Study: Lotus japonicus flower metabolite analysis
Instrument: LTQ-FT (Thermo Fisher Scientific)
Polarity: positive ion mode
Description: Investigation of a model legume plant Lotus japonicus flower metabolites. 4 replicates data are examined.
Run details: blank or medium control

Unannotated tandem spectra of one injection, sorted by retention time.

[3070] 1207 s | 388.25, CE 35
mz,intensity
371.21,100
372.24,12

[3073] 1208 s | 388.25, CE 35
mz,intensity
371.16,100
372.15,13

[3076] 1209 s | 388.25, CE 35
mz,intensity
371.16,100
372.29,14

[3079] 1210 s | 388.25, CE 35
mz,intensity
371.19,100
372.26,14

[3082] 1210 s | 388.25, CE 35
mz,intensity
371.22,100
372.13,11

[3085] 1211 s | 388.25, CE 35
mz,intensity
371.21,100
372.23,13

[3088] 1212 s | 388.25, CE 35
mz,intensity
371.18,100
372.16,13

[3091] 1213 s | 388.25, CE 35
mz,intensity
371.21,100
372.21,14

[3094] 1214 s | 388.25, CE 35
mz,intensity
371.22,100
372.28,16

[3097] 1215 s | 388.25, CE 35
mz,intensity
371.20,100
372.16,13

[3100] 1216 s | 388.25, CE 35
mz,intensity
371.25,100
372.33,12

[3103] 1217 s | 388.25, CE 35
mz,intensity
371.28,100
372.33,10

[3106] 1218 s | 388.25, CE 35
mz,intensity
371.21,100
372.28,14

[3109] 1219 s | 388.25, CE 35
mz,intensity
371.28,100
372.22,13

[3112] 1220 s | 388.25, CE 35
mz,intensity
371.16,100
372.17,12

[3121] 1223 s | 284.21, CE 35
mz,intensity
239.13,100
240.12,9
267.04,3
133.15,3
177.09,2

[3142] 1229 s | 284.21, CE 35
mz,intensity
239.14,100
240.11,8
267.07,3
133.13,2

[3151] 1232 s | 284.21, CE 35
mz,intensity
239.10,100
240.12,8
266.98,2

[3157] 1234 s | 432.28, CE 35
mz,intensity
415.25,100
416.35,14

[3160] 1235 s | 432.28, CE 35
mz,intensity
415.19,100
416.20,17

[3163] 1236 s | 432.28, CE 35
mz,intensity
415.26,100
416.19,17

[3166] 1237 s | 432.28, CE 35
mz,intensity
415.25,100
416.26,19

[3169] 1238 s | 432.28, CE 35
mz,intensity
415.24,100
416.28,18

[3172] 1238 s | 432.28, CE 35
mz,intensity
415.15,100
416.28,18

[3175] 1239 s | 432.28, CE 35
mz,intensity
415.24,100
416.20,16

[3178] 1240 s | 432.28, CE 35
mz,intensity
415.22,100
416.28,17

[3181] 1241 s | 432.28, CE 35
mz,intensity
415.22,100
416.21,17

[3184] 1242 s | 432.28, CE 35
mz,intensity
415.19,100
416.24,19

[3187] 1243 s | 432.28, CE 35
mz,intensity
415.28,100
416.21,14

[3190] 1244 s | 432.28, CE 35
mz,intensity
415.25,100
416.32,16
